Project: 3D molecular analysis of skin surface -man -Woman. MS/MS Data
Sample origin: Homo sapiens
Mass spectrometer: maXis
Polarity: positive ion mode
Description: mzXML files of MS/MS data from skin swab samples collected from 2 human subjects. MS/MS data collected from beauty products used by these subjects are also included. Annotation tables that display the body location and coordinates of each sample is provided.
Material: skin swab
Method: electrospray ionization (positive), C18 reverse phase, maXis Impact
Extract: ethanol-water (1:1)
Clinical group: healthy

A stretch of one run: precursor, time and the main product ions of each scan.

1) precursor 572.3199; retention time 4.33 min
big peaks [>50%] | 572.3203, 570.2927, 131.0634, 568.8046
mid-size peaks [10-50%] | 177.1100, 556.1823, 570.3271, 112.0649, 569.3254, 339.0864, 563.7321, 540.1986, 277.0985, 290.0688, 319.1960, 569.9540, 570.2296, 259.1531, 528.1923, 516.1445, 125.0946, 177.0544, 224.0803, 542.7459, 413.2605, 547.3322, 96.9332, 170.0927

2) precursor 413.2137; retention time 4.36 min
big peaks [>50%] | 413.2154
small peaks [<10%] | 411.2025, 109.0992, 125.0945, 245.1220, 343.1629, 223.1426, 295.1894, 175.0683, 395.2928, 210.0793, 341.1822, 301.9991, 411.3593, 250.1175, 334.1454, 411.1424, 197.9500, 234.0840, 313.8983, 369.1853, 397.2620, 217.1450, 301.1902, 302.1582, 363.0924, 143.0893, 259.0857

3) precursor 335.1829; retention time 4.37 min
big peaks [>50%] | 335.1802
mid-size peaks [10-50%] | 333.2022, 276.8333, 172.8161, 333.1683, 131.9214, 150.0649, 167.0683, 295.1449, 314.6887, 223.1277, 192.7785, 261.0854, 310.7396, 291.1306, 316.1380
small peaks [<10%] | 319.2278, 143.0489, 141.9583, 303.2143, 188.1665, 217.0834, 260.9214, 169.8669, 316.7576, 225.1109, 294.1746, 184.1124

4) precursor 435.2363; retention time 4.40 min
big peaks [>50%] | 433.2473
mid-size peaks [10-50%] | 417.2528, 321.1830, 359.1285, 93.0766, 367.1541, 432.2267, 275.1700, 221.1313, 323.2123, 352.1845, 198.0312, 217.1449, 172.9730, 235.1265, 431.8130, 371.2078, 287.1201, 383.2335, 415.2735, 231.0879, 377.2218, 393.1231, 251.1478, 275.0809, 174.7839, 418.3169, 227.1203

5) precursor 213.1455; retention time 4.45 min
big peaks [>50%] | 211.1706, 175.1448, 213.1484
mid-size peaks [10-50%] | 211.0614, 211.0995, 202.0003, 135.0096, 153.1307, 193.1555, 155.0653, 137.1036, 155.1000, 211.1292, 141.1012, 133.1130, 154.1323, 196.0561, 136.1191, 176.1525, 135.1183, 95.0825, 129.0523

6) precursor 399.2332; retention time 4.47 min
big peaks [>50%] | 399.2354
mid-size peaks [10-50%] | 397.2190, 147.1123, 140.0746, 216.1314, 330.8429, 397.1747, 317.2431, 219.1440, 365.2308, 343.2330, 122.1051, 171.0805, 211.0844, 355.0929, 107.1331, 211.1336, 379.1728, 171.1013, 329.0930, 252.1045, 179.0728, 201.0025, 227.1145, 255.1220, 320.6876, 135.1159, 353.3211

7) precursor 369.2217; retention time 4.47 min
big peaks [>50%] | 367.2096
mid-size peaks [10-50%] | 367.1479, 167.0717, 168.8334, 279.1597, 211.0815, 321.1118, 268.1598, 349.2326, 235.0992, 367.2763, 322.2506, 350.2041, 366.1481, 297.1452, 360.7335, 223.1278, 351.1769, 367.2443, 90.0939, 313.2322, 210.8965, 147.0737, 133.8971, 221.1255, 263.1090, 291.1952, 227.0575

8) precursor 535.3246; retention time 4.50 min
big peaks [>50%] | 533.2700, 533.3085, 337.0976, 159.0811, 459.2772, 503.2881, 133.0876, 301.1867, 139.1104, 181.0518, 364.2803, 425.1921, 123.0416, 321.1759, 261.1046, 335.1503, 500.2920, 215.0821, 251.1415, 317.1543, 381.1197, 176.0387, 348.0938, 262.1864, 433.2535, 183.0417, 223.0831, 500.2609

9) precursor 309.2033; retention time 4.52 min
big peaks [>50%] | 309.2035, 307.1902, 265.2180
mid-size peaks [10-50%] | 134.0951, 258.8582, 151.1126, 121.1064, 151.0735, 268.0032, 123.0791, 201.1636, 293.2194, 157.1190, 193.1931, 229.1525, 135.0880, 163.1103, 234.0656, 143.0488, 281.0215, 193.1184, 209.1513, 219.1291, 187.0732, 217.1390, 225.1569, 307.1598, 137.0662

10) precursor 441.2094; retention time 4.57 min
big peaks [>50%] | 441.2101
mid-size peaks [10-50%] | 439.2172, 123.0439, 364.1287, 191.0828, 241.1002
small peaks [<10%] | 263.1705, 120.0596, 336.3577, 380.1929, 285.0567, 293.1311, 351.2442, 406.2221, 251.1259, 340.9140, 421.2666, 151.0761, 206.1229, 212.1007, 385.1649, 227.0636, 241.0230, 395.3207, 82.9165, 255.1380, 397.1511, 438.8564

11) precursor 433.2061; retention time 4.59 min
big peaks [>50%] | 433.2073
mid-size peaks [10-50%] | 227.1245, 155.0737, 261.1100, 335.1797, 127.0904, 372.1328
small peaks [<10%] | 343.1262, 166.0597, 395.1268, 376.0941, 227.1505, 391.0755, 146.0689, 111.0412, 167.0717, 121.0605, 413.2062, 105.0687, 127.0713, 173.0832, 245.1377, 275.1174, 137.0570, 228.1355, 377.1950, 378.1814, 389.2341

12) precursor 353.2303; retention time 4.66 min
big peaks [>50%] | 353.2299
mid-size peaks [10-50%] | 351.2101, 261.2236, 313.2073, 142.9940, 265.0754, 158.1136, 259.1849
small peaks [<10%] | 230.9336, 172.1755, 333.1636, 123.0769, 315.1547, 336.1712, 175.1551, 334.2289, 177.0939, 223.1246, 223.1514, 165.8185, 275.1600, 215.7568, 309.2081, 351.1705, 287.1504, 183.1009, 299.2037, 334.0543

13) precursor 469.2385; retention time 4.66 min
big peaks [>50%] | 467.2647, 469.2389, 261.1114
mid-size peaks [10-50%] | 211.1826, 463.8610, 174.1241, 134.8730, 435.2442, 189.8684, 136.1078, 283.0940, 188.0818, 251.1321, 109.0617, 225.0971, 252.1707, 253.1800, 317.1365, 233.0739, 432.2762, 437.2979, 466.2775, 242.1426, 313.0383, 305.1198, 413.2033, 247.1234, 400.3780

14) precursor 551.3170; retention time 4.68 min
big peaks [>50%] | 549.2897
mid-size peaks [10-50%] | 221.1191, 463.2691, 385.1759, 548.3052, 131.0426, 549.3647, 365.1884, 137.0614, 227.1307, 509.9715, 256.0953, 282.0565, 319.6649, 477.2879, 293.1611, 115.9579, 523.1259, 241.0441, 335.2008, 446.2792, 508.9742, 549.3264, 399.1201, 281.1747, 319.1917, 209.1654, 262.2763

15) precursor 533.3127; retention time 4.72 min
big peaks [>50%] | 531.2953, 335.1864, 524.2602
mid-size peaks [10-50%] | 428.6503, 391.2230, 499.1526, 531.2498, 149.0570, 294.1947, 296.2055, 263.1604, 289.0861, 259.1335, 417.1450, 263.0215, 340.1164, 410.1501, 103.0524, 451.0898, 474.2708, 209.1684, 472.7549, 251.1318, 415.1758, 357.2072, 434.2043, 185.1127, 325.2153

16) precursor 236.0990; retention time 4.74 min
big peaks [>50%] | 236.0965, 105.0391
mid-size peaks [10-50%] | 227.0514, 159.1238, 195.1707, 206.1256, 130.0444, 185.1210, 219.1321, 228.0692, 163.0761, 234.0718, 195.0929, 133.0968, 219.1675, 150.1356, 153.0197, 191.0414, 125.0967, 234.1814, 234.1601, 98.0632, 209.0449, 181.1268, 150.9904
small peaks [<10%] | 117.0645, 209.0765

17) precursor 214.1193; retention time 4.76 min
big peaks [>50%] | 199.1322, 167.1051
mid-size peaks [10-50%] | 153.0986, 171.1023, 159.0937, 214.1206, 125.0919, 155.1321, 171.1349, 189.1096, 107.8678, 135.0742, 195.1013, 125.9888, 127.9692

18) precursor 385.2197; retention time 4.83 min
big peaks [>50%] | 385.2192, 305.1721
mid-size peaks [10-50%] | 383.0933, 252.0823, 266.1382, 263.1541, 359.2493, 307.1398, 149.0547, 250.0734, 193.1213, 370.1885, 119.0910, 263.0670, 368.2533, 143.1036, 221.2112, 265.1436, 171.1013, 213.1163, 351.1842, 383.2121, 273.0972, 151.0491, 342.0724, 317.2075, 103.0565, 218.0845

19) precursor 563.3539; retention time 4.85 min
big peaks [>50%] | 563.3497, 561.3240
mid-size peaks [10-50%] | 184.0797, 229.1161, 218.0489, 532.2104, 304.1607, 355.2161, 445.2521, 460.2923, 311.1252, 371.1536, 400.2063, 310.9041, 208.0960, 475.2421, 491.9128, 189.0491, 368.2070, 481.1613, 542.1421, 101.0558, 145.1032, 201.0787, 398.3292, 524.3147, 140.0696, 311.2235

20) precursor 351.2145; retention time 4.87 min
big peaks [>50%] | 351.2123
mid-size peaks [10-50%] | 349.1971
small peaks [<10%] | 308.1136, 253.1546, 279.1594, 333.1818, 91.0769, 106.0153, 166.1005, 211.1507, 331.3098, 169.0868, 190.0632, 193.1433, 194.1293, 295.0695, 152.1199, 178.1204, 177.0859, 338.1556, 149.0911, 333.2399, 290.0922, 331.1974, 335.2594, 343.1074, 293.6830, 111.0285

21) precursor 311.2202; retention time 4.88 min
big peaks [>50%] | 311.2166, 123.0826
mid-size peaks [10-50%] | 238.0900, 251.1287, 185.1236, 245.0595, 209.1196, 293.2051, 111.1166, 133.0600, 195.1317, 189.2436, 291.2085, 151.1150, 155.1047, 185.0478, 213.1278, 275.1963, 145.0960, 212.1294, 294.2119, 156.1127, 309.2056, 257.2052, 309.1572, 292.2011, 250.1582, 215.1754

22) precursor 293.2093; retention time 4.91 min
big peaks [>50%] | 291.1476, 250.1519, 142.0981, 165.0863, 177.1257, 190.2443
mid-size peaks [10-50%] | 187.2229, 197.0157, 74.9062, 293.2082, 277.2804, 197.0939, 139.0610, 253.1388, 277.2141, 207.1068, 232.0207, 183.1062, 291.1848, 255.2490, 173.9481

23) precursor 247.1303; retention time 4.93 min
big peaks [>50%] | 247.1287, 245.0983
mid-size peaks [10-50%] | 135.0531, 205.1180, 245.1467, 93.0189, 228.1111, 207.1297, 196.0781, 141.1885, 135.1342

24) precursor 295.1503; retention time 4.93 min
big peaks [>50%] | 295.1523
mid-size peaks [10-50%] | 109.1047, 261.1881, 293.1757, 257.2626, 268.2410, 278.2443, 247.2078, 293.2118, 151.1077, 253.9881, 277.1792, 233.1893, 116.9353, 209.1080, 123.0769, 107.0465, 256.7680, 245.1093, 277.1345, 103.0504
small peaks [<10%] | 249.1801, 275.9231, 237.1051

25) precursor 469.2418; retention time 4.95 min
big peaks [>50%] | 469.2418
mid-size peaks [10-50%] | 333.6796, 467.2360, 243.1234, 117.0709, 249.1469, 435.2607, 245.1436, 271.1730, 453.2442, 109.0263, 120.0442, 195.0121, 393.2571, 415.2489, 467.2184, 161.0628, 283.1642, 169.0997, 284.1665, 451.2368
small peaks [<10%] | 279.1295, 349.2062, 389.2611, 264.1688, 395.2331, 411.1747, 300.1753

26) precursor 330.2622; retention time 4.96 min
big peaks [>50%] | 277.0981, 149.0656, 139.1103, 243.0539, 136.1171, 171.0959, 137.0289, 175.0839, 280.2212, 142.0768, 125.0588, 225.1299, 207.1812, 294.2153, 161.1336, 235.0959, 261.1109, 315.1546, 157.0791, 271.1960
mid-size peaks [10-50%] | 247.1046, 247.1264

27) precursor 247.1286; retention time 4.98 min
big peaks [>50%] | 247.1277
mid-size peaks [10-50%] | 137.8175, 202.9941, 232.1541, 243.7806, 245.1498, 135.0535, 205.1322, 217.1213, 245.1026, 107.0856, 127.0790, 175.1103, 227.1502, 229.2127, 136.9054, 202.9346, 125.0966, 194.9954
small peaks [<10%] | 162.1914, 80.8775, 203.2352

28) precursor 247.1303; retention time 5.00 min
big peaks [>50%] | 247.1310
mid-size peaks [10-50%] | 189.0796, 149.1326, 195.1152, 245.1072, 200.8139, 220.0761, 239.0833, 227.1355, 135.0506, 163.1181, 210.0505, 205.0385, 156.1253

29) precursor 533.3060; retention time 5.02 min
big peaks [>50%] | 533.2981, 191.1351
mid-size peaks [10-50%] | 312.0218, 447.2731, 249.1365, 309.2015, 321.6687, 476.3198, 382.6964, 103.0526, 272.2036, 487.1755, 511.0115, 277.1250, 291.1512, 377.2415, 386.1227, 515.2858, 295.7610, 491.3050, 160.9873, 295.1725, 319.1498, 355.1832, 365.1360, 428.1362, 355.2094, 323.1947

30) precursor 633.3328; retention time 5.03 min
big peaks [>50%] | 550.2919, 619.3674, 291.1682, 338.0939, 444.2685, 601.3219, 122.0393, 161.1010, 493.2834, 306.1537, 586.3062, 177.0613, 477.6804, 321.1727, 365.1268, 317.2007, 553.4211, 423.1716, 498.1757, 591.3920, 243.1257, 308.9076, 435.2323, 471.2306, 575.3123, 249.1240, 194.0381, 521.2441

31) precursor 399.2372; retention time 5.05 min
big peaks [>50%] | 399.2370, 172.1103, 397.2542
mid-size peaks [10-50%] | 379.7388, 157.1042, 272.1508, 195.0651, 99.0492, 109.1012, 176.1127, 149.1034, 397.6508, 232.0906, 211.1312, 211.1740, 297.1486, 384.9305, 397.1518, 289.1778, 303.2213, 304.3661, 135.0720, 397.2079, 296.1237, 118.0810, 329.1615, 381.3540, 380.2704

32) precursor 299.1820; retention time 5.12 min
big peaks [>50%] | 299.1815
mid-size peaks [10-50%] | 279.1166, 121.0972, 263.1964, 265.1697, 228.0965, 275.2693, 252.1647
small peaks [<10%] | 165.1453, 131.0725, 256.9407, 264.1821, 243.1971, 279.1565, 284.2475, 179.1022, 297.1626, 240.2323, 101.0600, 279.1964, 259.2365, 275.0019, 297.2106, 175.1553, 233.1441, 224.0475, 117.0086, 238.1210

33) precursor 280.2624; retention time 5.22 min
big peaks [>50%] | 280.2615
mid-size peaks [10-50%] | 123.0748, 163.1104, 176.8398, 253.7727, 136.9428, 249.2400, 129.8584, 262.2574, 95.0902
small peaks [<10%] | 248.2418, 199.1279, 91.0485, 167.0820, 190.8186, 263.0315, 137.8597, 263.2350, 250.2560, 273.1400, 223.1367, 174.9498

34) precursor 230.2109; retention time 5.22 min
big peaks [>50%] | 181.9367, 193.1517, 175.1473, 211.1336, 128.0705, 215.0384, 95.0824, 135.0095
mid-size peaks [10-50%] | 212.2075

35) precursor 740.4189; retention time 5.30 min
big peaks [>50%] | 740.4134
mid-size peaks [10-50%] | 738.4247, 737.9394, 721.4694, 722.5833, 627.1682, 738.3873, 171.1403, 479.0862, 401.2748
small peaks [<10%] | 381.1869, 718.0161, 205.1267, 738.8745, 227.0454, 315.1372, 495.2823, 599.8727, 651.4133, 674.3651, 674.8929, 719.3179, 189.0932, 540.2769, 737.7388, 450.3297, 653.4112, 382.2135

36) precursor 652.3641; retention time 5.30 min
big peaks [>50%] | 652.3564
mid-size peaks [10-50%] | 286.1902, 650.2454, 171.1340, 650.3976, 337.1047, 492.7085, 113.0637, 301.1402, 640.3257, 302.1720, 366.1316, 361.2213, 402.1963, 505.7202, 217.1449, 362.3835, 547.3505, 404.2546, 445.2168, 481.2276, 607.2759, 311.3118, 503.2838, 648.7085, 271.1568, 310.2872, 350.1743

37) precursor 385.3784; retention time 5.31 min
big peaks [>50%] | 385.3802
mid-size peaks [10-50%] | 322.3038, 169.8098, 346.1558, 381.3306, 288.3052, 341.2446, 122.0919, 294.2940, 139.0752, 111.0243, 191.0359, 325.2372, 245.1687, 383.1993, 121.1043, 216.1371, 237.1084, 316.2193, 336.2370, 323.3166, 177.0622, 320.3703, 192.0110, 309.1102, 203.0595, 273.1762, 223.1634

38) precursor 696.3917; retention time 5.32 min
big peaks [>50%] | 696.3844
mid-size peaks [10-50%] | 693.4113, 685.8931, 694.4137, 630.3522, 336.2260, 598.6886, 248.1226, 205.1238, 694.3334, 640.1644, 383.1556, 445.7123, 693.8326, 251.1352, 402.1842, 461.9641, 467.2065, 693.3099, 681.4175, 573.3751, 331.1614, 333.2183, 515.3123, 650.8849, 638.2070, 365.1280, 505.2816

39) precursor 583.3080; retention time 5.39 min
big peaks [>50%] | 583.3030
mid-size peaks [10-50%] | 581.3701, 133.1037, 244.1787, 580.2964, 171.1143, 377.1910, 564.3652, 276.1516, 331.2122, 545.3732, 111.0768, 353.2014, 397.1985, 528.7502, 227.1311, 395.2057, 277.1418, 429.2155, 533.3138, 580.7719, 109.0950, 157.0618, 171.1377, 447.2265, 509.1996, 119.0802, 341.1564

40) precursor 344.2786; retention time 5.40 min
big peaks [>50%] | 344.2812
mid-size peaks [10-50%] | 334.1709, 285.2108, 116.0546, 105.0314, 277.1354, 107.0878, 164.0829, 163.0763, 246.1514, 259.0889, 326.2719, 265.8441, 317.1332, 278.1496, 307.2619, 203.1248, 238.3021, 325.9340, 329.7468
small peaks [<10%] | 118.1027

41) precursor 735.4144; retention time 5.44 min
big peaks [>50%] | 735.4077
mid-size peaks [10-50%] | 629.5781, 733.4159, 220.9420, 279.0666, 474.1198, 495.2301, 456.7132, 597.3455, 673.3472, 209.1543, 251.1763, 433.1874, 217.0336, 290.2687, 219.1351, 395.1148, 463.2614, 438.2227, 449.2534, 317.1332, 437.6812, 565.2783, 731.3682, 102.1312, 575.2404, 643.0535, 187.0053

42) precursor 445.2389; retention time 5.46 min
big peaks [>50%] | 445.2389
mid-size peaks [10-50%] | 171.1364
small peaks [<10%] | 388.1158, 427.2766, 210.0996, 243.1621, 382.2060, 125.0590, 443.3501, 340.1868, 443.1984, 309.1559, 339.2000, 405.1797, 425.2643, 385.2001, 197.1053, 390.2873, 442.7288, 221.1374, 442.2026, 134.0492, 209.1544, 239.1572, 315.1727, 423.3640, 262.1383, 275.3387

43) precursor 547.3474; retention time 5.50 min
big peaks [>50%] | 547.3498, 387.2382, 441.1736, 321.2261
mid-size peaks [10-50%] | 147.0858, 505.6669, 338.1341, 449.3211, 403.1631, 283.1512, 278.0369, 522.7219, 369.2267, 337.1028, 219.1470, 495.4030, 521.2304, 329.8554, 494.3669, 171.1326, 371.2453, 296.1958, 526.9808, 236.8910, 487.2238, 262.2447, 281.3222, 511.3415

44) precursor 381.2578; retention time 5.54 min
big peaks [>50%] | 381.2569
mid-size peaks [10-50%] | 379.2419, 379.2132, 262.0705, 379.6807, 183.1307, 338.2985, 316.1557, 265.1729, 217.0951, 327.6719, 249.0736, 274.0521, 281.2420, 345.2493, 370.2422, 110.0722, 320.6983, 127.1622, 89.9617, 337.1538, 177.1285, 257.1544, 335.3072, 338.1816, 377.0442, 295.1928, 230.2870

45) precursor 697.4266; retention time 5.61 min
big peaks [>50%] | 697.4250
mid-size peaks [10-50%] | 509.3294, 365.1394, 377.2296, 275.1073, 443.7606, 510.3314, 273.1433, 649.2205, 389.1907, 684.3459, 137.0965, 445.2587, 385.2585, 695.3527, 361.2099, 375.2337, 528.3291, 109.1012, 369.2219, 412.2129, 429.2196, 405.1955, 509.2925, 680.4464, 423.2203, 455.2680, 660.3794

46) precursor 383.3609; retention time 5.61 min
big peaks [>50%] | 383.3635
mid-size peaks [10-50%] | 381.2554, 267.1470, 379.6883, 149.0912, 322.3121, 79.0037, 282.1037, 322.2684, 338.3005, 275.1635, 361.7056, 229.1195, 141.1200, 154.9982, 289.3606, 352.7675, 261.9770, 280.0249, 266.1492, 297.1143, 365.1699, 340.1535, 139.1127, 330.8319, 157.0767, 244.0823, 282.2709

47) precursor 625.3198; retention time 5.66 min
big peaks [>50%] | 625.3163
mid-size peaks [10-50%] | 623.3286, 437.1969, 622.8566, 356.6697, 274.9389, 223.1306, 622.3443, 133.0554, 228.1447, 121.0670, 593.3968, 363.2212, 609.3649, 336.1675, 125.0989, 365.1964, 623.3798, 117.0365, 536.3607, 621.1660, 436.8360, 487.0387, 563.2826, 622.4316, 159.1162, 407.8198, 519.0872

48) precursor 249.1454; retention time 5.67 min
big peaks [>50%] | 249.1446, 247.1376
mid-size peaks [10-50%] | 165.0889, 207.9211, 135.0483, 174.0033, 177.1337, 247.0921, 105.0645, 231.0939

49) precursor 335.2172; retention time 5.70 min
big peaks [>50%] | 335.2174
mid-size peaks [10-50%] | 289.2015, 165.8724, 191.1075, 263.2350, 274.1772, 306.3764, 163.1104, 240.2387, 333.1566, 333.2011, 176.0467, 267.0918, 174.1084, 260.7736, 277.2143, 290.1738, 293.2094, 319.2314
small peaks [<10%] | 106.0686, 215.0004, 279.1663, 317.2112, 333.2583, 244.9849, 332.8769, 153.9321

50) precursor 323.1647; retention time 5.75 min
big peaks [>50%] | 321.1082, 323.1634
mid-size peaks [10-50%] | 127.1083, 204.1189, 217.1215, 98.0356, 291.1476, 281.1185, 321.2067, 161.0504, 195.9529, 137.0616, 285.3053, 289.2151, 295.1996, 168.0920, 266.2824, 183.1360, 203.9369, 234.1053, 195.8136, 151.1421, 178.0860, 269.0993, 157.0668, 303.1520, 263.2091, 153.0247

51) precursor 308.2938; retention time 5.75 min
big peaks [>50%] | 308.2939, 273.1861
mid-size peaks [10-50%] | 122.0722, 306.2928, 149.1034, 165.1248, 143.0798, 245.1875, 306.1361, 291.0763, 179.1101, 189.0330, 246.0266, 306.1656, 267.1243, 289.1474, 174.1425, 243.2342, 278.2857, 173.1119, 276.2641, 279.2993, 288.2647, 132.0861, 241.0692, 191.1020, 262.1349, 201.1299
